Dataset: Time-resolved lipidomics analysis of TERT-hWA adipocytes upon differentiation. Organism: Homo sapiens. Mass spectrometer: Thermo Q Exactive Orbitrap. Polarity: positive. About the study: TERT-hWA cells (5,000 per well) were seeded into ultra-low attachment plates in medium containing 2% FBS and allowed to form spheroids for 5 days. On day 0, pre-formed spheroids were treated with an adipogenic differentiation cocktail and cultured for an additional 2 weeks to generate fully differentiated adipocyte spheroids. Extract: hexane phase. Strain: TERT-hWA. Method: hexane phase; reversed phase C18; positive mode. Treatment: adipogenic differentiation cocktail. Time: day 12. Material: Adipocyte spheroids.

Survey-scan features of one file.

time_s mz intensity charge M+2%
150 256.300 1.8e4 - -
153 319.285 2.4e5 1 -
153 311.221 5.7e4 - -
153 265.180 5.2e4 - -
153 336.852 3.5e4 - -
153 291.232 2.4e4 - -
153 442.337 1.7e4 - -
153 521.327 1.4e4 - -
156 496.385 1.9e5 1 -
156 732.547 8.5e4 1 -
156 294.866 7.8e4 - -
156 375.251 7.1e4 - -
156 353.268 3.7e4 - -
156 352.248 3.4e4 - -
156 306.264 3.1e4 - -
156 560.417 2.9e4 - -
156 378.930 2.6e4 - -
156 368.810 1.8e4 - -
156 287.201 1.5e4 - -
158 354.300 2.3e5 1 -
158 360.230 2.2e5 - -
158 326.269 1.8e5 1 -
158 331.224 1.1e5 1 -
158 688.521 9.6e4 1 -
158 480.354 9.3e4 - -
158 362.866 4.2e4 - -
158 276.262 2.2e4 - -
161 644.495 1.6e5 1 -
161 342.301 6.3e4 - -
161 486.343 5.5e4 - -
161 702.537 3.6e4 - -
161 526.397 3.3e4 - -
161 394.259 1.6e4 - -
161 460.784 1.6e4 - -
164 452.358 2.4e5 1 -
164 472.364 5.7e4 - -
164 516.390 4.2e4 - -
164 362.290 2.2e4 - -
164 302.269 1.8e4 - -
164 286.949 1.3e4 - -
167 600.469 2.4e5 1 -
167 442.317 6.2e4 - -
167 295.227 3.8e4 - -
167 482.370 3.6e4 - -
167 354.822 2.0e4 - -
167 271.170 1.5e4 - -
169 438.344 4.0e4 - -
169 420.812 2.9e4 - -
169 470.350 2.2e4 - -
169 364.850 2.1e4 - -
169 587.367 1.9e4 - -
172 556.443 3.3e5 1 -
172 408.332 2.6e5 - -
172 408.230 2.3e5 - -
172 436.364 5.5e4 - -
172 428.338 5.2e4 - -
172 378.301 2.7e4 - -
172 378.839 1.8e4 - -
172 350.254 1.6e4 - -
172 293.210 1.4e4 - -
174 388.271 1.1e5 - -
174 321.242 7.6e4 - -
174 648.469 7.4e4 - -
174 398.291 7.2e4 - -
174 412.342 7.0e4 - -
174 384.311 5.2e4 - -
174 415.187 4.5e4 - -
174 615.488 3.9e4 - -
177 510.401 5.5e4 - -
177 426.323 3.0e4 - -
177 310.851 2.1e4 - -
177 454.328 1.9e4 - -
177 277.216 1.7e4 - -
177 309.284 1.7e4 - -
177 283.890 1.6e4 - -
180 364.306 2.8e5 1 -
180 392.337 7.5e4 - -
180 544.385 6.8e4 - -
180 571.461 6.7e4 - -
180 301.293 2.0e4 - -
180 348.140 1.6e4 - -
182 604.443 1.7e5 1 -
182 509.190 1.2e5 - -
182 430.317 1.1e5 - -
182 323.222 9.7e4 - -
182 386.291 9.0e4 - -
182 392.796 2.5e4 - -
182 299.350 2.2e4 - -
182 451.326 2.1e4 - -
182 390.799 1.8e4 - -
185 306.243 8.7e4 - -
185 466.375 6.7e4 - -
185 407.336 2.7e4 - -
185 366.264 2.5e4 - -
185 404.820 2.3e4 - -
185 418.810 2.0e4 - -
185 300.181 1.6e4 - -
188 560.417 2.6e5 1 -
188 500.359 6.3e4 - -
188 344.316 3.2e4 - -
188 404.839 2.6e4 - -
188 330.228 1.9e4 - -
188 346.295 1.8e4 - -
188 436.798 1.5e4 - -
190 508.189 3.1e5 - -
190 480.158 1.9e5 1 20
190 463.131 1.5e5 1 -
190 363.311 1.4e5 - -
190 329.245 1.3e5 - -
190 320.280 1.2e5 - -
190 348.311 9.2e4 - -
190 530.369 7.7e4 - -
190 289.253 7.0e4 - -
190 510.186 6.6e4 - -
190 356.389 5.0e4 - -
190 303.253 3.8e4 - -
190 485.113 3.1e4 - -
190 297.083 2.5e4 - -
190 432.838 1.9e4 - -
190 537.167 1.6e4 - -
193 334.332 2.8e5 1 -
193 289.274 1.8e5 1 -
193 336.290 4.3e4 - -
193 313.214 3.4e4 - -
193 273.221 2.9e4 - -
193 342.337 2.7e4 - -
193 299.258 2.2e4 - -
193 540.413 2.0e4 - -
193 362.216 1.8e4 - -
193 703.540 1.6e4 - -
193 378.336 1.5e4 - -
196 319.285 2.7e5 1 -
196 456.333 1.0e5 - -
196 422.348 8.3e4 - -
196 307.304 4.0e4 - -
196 313.237 3.2e4 - -
196 341.267 2.8e4 - -
196 352.321 2.0e4 - -
196 469.362 1.9e4 - -
196 266.850 1.4e4 - -
198 516.390 3.5e5 1 -
198 404.301 1.0e5 - -
198 376.270 9.6e4 - -
198 311.256 7.0e4 - -
198 450.322 6.0e4 - -
198 432.369 3.5e4 - -
198 285.243 2.9e4 - -
198 298.238 1.9e4 - -
201 356.316 3.3e4 - -
201 285.335 2.8e4 - -
201 297.279 2.4e4 - -
201 401.411 2.3e4 - -
201 394.296 2.1e4 - -
204 292.285 3.7e5 1 -
204 306.301 2.2e5 - -
204 418.317 1.2e5 - -
204 390.285 8.8e4 - -
204 280.248 1.9e4 - -
204 298.245 1.8e4 - -
206 420.333 2.6e5 - -
206 448.364 1.2e5 - -
206 412.306 8.4e4 - -
206 378.322 7.6e4 - -
206 500.395 6.6e4 - -
206 466.411 4.1e4 - -
206 406.353 2.7e4 - -
206 365.816 1.9e4 - -
209 492.333 8.1e4 - -
209 429.262 6.0e4 - -
209 446.348 4.6e4 - -
209 418.810 2.9e4 - -
209 375.067 2.2e4 - -
209 481.357 2.0e4 - -
212 457.234 2.6e4 - -
212 398.753 2.0e4 - -
212 328.248 1.9e4 - -
212 336.238 1.6e4 - -
212 340.932 1.5e4 - -
214 332.280 3.5e5 1 -
214 337.235 2.3e5 - -
214 333.300 8.9e4 - -
214 682.364 5.8e4 1 -
214 411.172 5.2e4 - -
214 388.342 2.8e4 - -
214 257.190 2.4e4 - -
214 505.863 1.6e4 - -
214 256.300 1.4e4 - -
217 428.338 3.2e5 1 -
217 368.280 6.0e4 - -
217 380.280 5.5e4 - -
217 335.222 5.4e4 - -
217 396.311 4.4e4 - -
217 357.243 3.1e4 - -
217 462.147 2.2e4 - -
217 389.269 2.2e4 - -
217 535.903 2.1e4 - -
220 456.230 1.0e5 - -
220 456.369 7.7e4 - -
220 274.165 2.0e4 - -
220 317.886 1.8e4 - -
223 395.356 1.0e5 - -
223 422.385 9.0e4 1 -
223 334.295 4.7e4 - -
223 362.327 3.1e4 - -
223 585.477 2.1e4 - -
223 261.110 2.0e4 - -
223 331.203 2.0e4 - -
223 377.269 1.7e4 - -
223 309.284 1.7e4 - -
223 457.278 1.6e4 - -
225 476.317 1.2e5 - -
225 427.847 2.2e4 - -
225 360.850 2.0e4 - -
225 409.314 1.7e4 - -
228 716.553 4.6e4 - -
228 482.856 3.2e4 - -
228 536.803 2.2e4 - -
228 560.872 1.7e4 - -
230 672.526 8.7e4 - -
233 384.311 2.4e5 1 -
233 488.396 2.1e5 - -
233 467.216 1.9e5 - -
233 409.234 1.8e5 - -
233 288.922 1.7e5 - -
233 432.372 1.6e5 - -
233 475.374 1.4e5 - -
233 412.343 1.4e5 - -
233 425.218 1.4e5 - -
233 432.283 1.2e5 - -
233 474.343 1.0e5 - -
233 258.980 7.8e4 - -
233 658.511 7.3e4 - -
233 362.853 6.3e4 - -
233 430.841 5.7e4 - -
233 377.327 5.5e4 - -
233 398.400 5.5e4 - -
233 350.822 4.7e4 - -
233 323.190 3.8e4 - -
233 379.361 3.6e4 - -
233 295.957 3.1e4 - -
233 293.173 2.9e4 - -
233 265.180 2.4e4 - -
236 446.347 2.6e5 1 -
236 477.243 2.3e5 - -
236 474.379 1.6e5 - -
236 628.500 1.4e5 1 -
236 328.358 1.4e5 1 -
236 270.279 1.3e5 1 -
236 372.882 8.1e4 - -
236 356.910 7.7e4 - -
236 440.870 5.9e4 - -
236 492.884 5.8e4 - -
236 654.332 5.6e4 - -
236 259.206 4.9e4 - -
236 370.368 4.7e4 - -
236 251.000 4.6e4 - -
236 284.837 4.5e4 - -
236 316.285 4.5e4 - -
236 311.295 4.0e4 - -
236 303.232 3.9e4 - -
236 579.928 3.6e4 - -
236 275.237 3.5e4 - -
236 261.222 3.5e4 - -
236 320.207 3.1e4 - -
236 262.253 2.7e4 - -
236 324.808 2.7e4 - -
236 253.143 2.5e4 - -
238 320.280 5.0e4 - -
238 346.296 3.5e4 - -
238 488.798 3.3e4 - -
238 266.850 2.5e4 - -
241 350.327 3.5e5 1 -
241 584.474 2.3e5 1 -
241 378.358 1.3e5 - -
241 452.337 7.0e4 - -
241 346.880 5.4e4 - -
241 472.827 2.3e4 - -
244 369.384 3.8e4 - -
244 304.212 2.5e4 - -
244 314.232 1.8e4 - -
247 540.447 2.8e5 1 -
247 304.300 2.7e4 - -
247 301.293 2.3e4 - -
249 430.235 1.3e5 - -
249 405.183 1.1e5 - -
249 440.316 6.0e4 - -
249 356.353 5.7e4 - -
249 454.331 4.2e4 - -
249 394.295 3.3e4 - -
249 288.253 2.8e4 - -
249 280.890 2.4e4 - -
249 349.237 1.8e4 - -
252 582.208 2.4e5 1 34
252 424.897 5.4e4 - -
252 401.410 2.9e4 - -
252 266.139 2.4e4 - -
255 496.421 3.6e5 1 -
255 304.895 1.0e5 - -
255 371.101 7.2e4 - -
255 623.453 3.2e4 - -
255 372.347 2.9e4 - -
255 373.070 2.8e4 - -
257 341.248 2.1e5 - -
257 601.440 3.0e4 - -
260 358.332 1.5e5 1 -
260 401.305 1.3e5 - -
260 330.300 8.4e4 - -
260 335.256 3.5e4 - -
260 352.233 2.8e4 - -
263 256.264 1.4e5 - -
263 535.401 5.3e4 - -
263 557.414 4.6e4 - -
263 418.810 2.4e4 - -
265 436.400 9.4e4 - -
265 391.342 5.0e4 - -
265 579.427 4.4e4 - -
265 482.856 3.2e4 - -
268 504.324 3.4e5 1 -
268 459.266 2.2e5 1 -
268 355.227 2.1e5 1 -
268 476.293 1.8e5 - -
268 282.279 8.3e4 - -
268 400.285 6.9e4 - -
268 505.350 3.6e4 - -
268 500.395 3.5e4 - -
268 528.425 3.0e4 - -
268 370.129 2.4e4 - -
268 282.191 2.2e4 - -
268 356.316 2.1e4 - -
268 310.913 1.8e4 - -
271 425.305 2.0e5 - -
271 498.277 4.3e4 - -
271 470.246 2.4e4 - -
273 315.045 1.4e5 - -
273 470.364 1.1e5 - -
273 513.388 5.7e4 2 -
273 579.929 3.0e4 - -
273 521.326 2.8e4 - -
276 392.374 1.9e5 1 -
276 347.316 9.1e4 - -
276 491.876 3.4e4 - -
276 404.839 2.4e4 - -
279 393.289 1.5e5 - -
279 407.333 3.5e4 - -
279 469.863 3.1e4 - -
279 480.390 2.7e4 - -
279 429.844 2.2e4 - -
281 408.781 2.4e4 - -
284 353.248 3.2e5 1 -
284 352.240 2.7e5 - -
284 303.289 1.9e5 - -
284 348.347 1.8e5 1 -
284 429.406 1.4e5 - -
284 408.311 1.2e5 1 -
284 363.253 1.1e5 - -
284 385.235 5.3e4 - -
284 491.374 5.1e4 - -
284 325.271 5.1e4 - -
284 876.662 2.7e4 - -
284 330.264 2.7e4 - -
284 294.228 2.2e4 - -
284 656.531 2.2e4 - -
284 572.845 2.1e4 - -
287 374.222 3.1e5 1 -
287 390.196 2.3e5 - -
287 415.249 7.2e4 - -
287 285.243 2.6e4 - -
287 566.815 2.4e4 - -
287 256.851 2.3e4 - -
289 472.379 1.6e5 1 -
289 469.362 4.9e4 - -
289 832.635 2.7e4 - -
292 902.395 3.0e5 - -
292 326.305 3.6e4 - -
292 744.583 2.9e4 - -
292 788.610 2.8e4 - -
292 272.149 2.7e4 - -
292 253.216 2.6e4 - -
292 304.212 2.6e4 - -
292 703.508 2.6e4 - -
292 338.254 2.5e4 - -
292 265.180 2.5e4 - -
292 552.353 2.0e4 - -
295 930.426 2.3e5 - -
295 346.010 3.7e4 - -
295 386.327 2.8e4 - -
295 384.384 2.8e4 - -
295 340.931 2.5e4 - -
295 576.845 2.4e4 - -
297 460.363 4.5e4 - -
297 430.409 3.9e4 - -
297 429.262 2.7e4 - -
297 557.445 2.5e4 - -
297 328.248 2.3e4 - -
300 425.305 1.4e5 - -
300 356.279 1.0e5 1 -
300 437.269 7.7e4 - -
300 519.372 6.9e4 - -
300 431.384 5.7e4 - -
300 377.269 5.0e4 - -
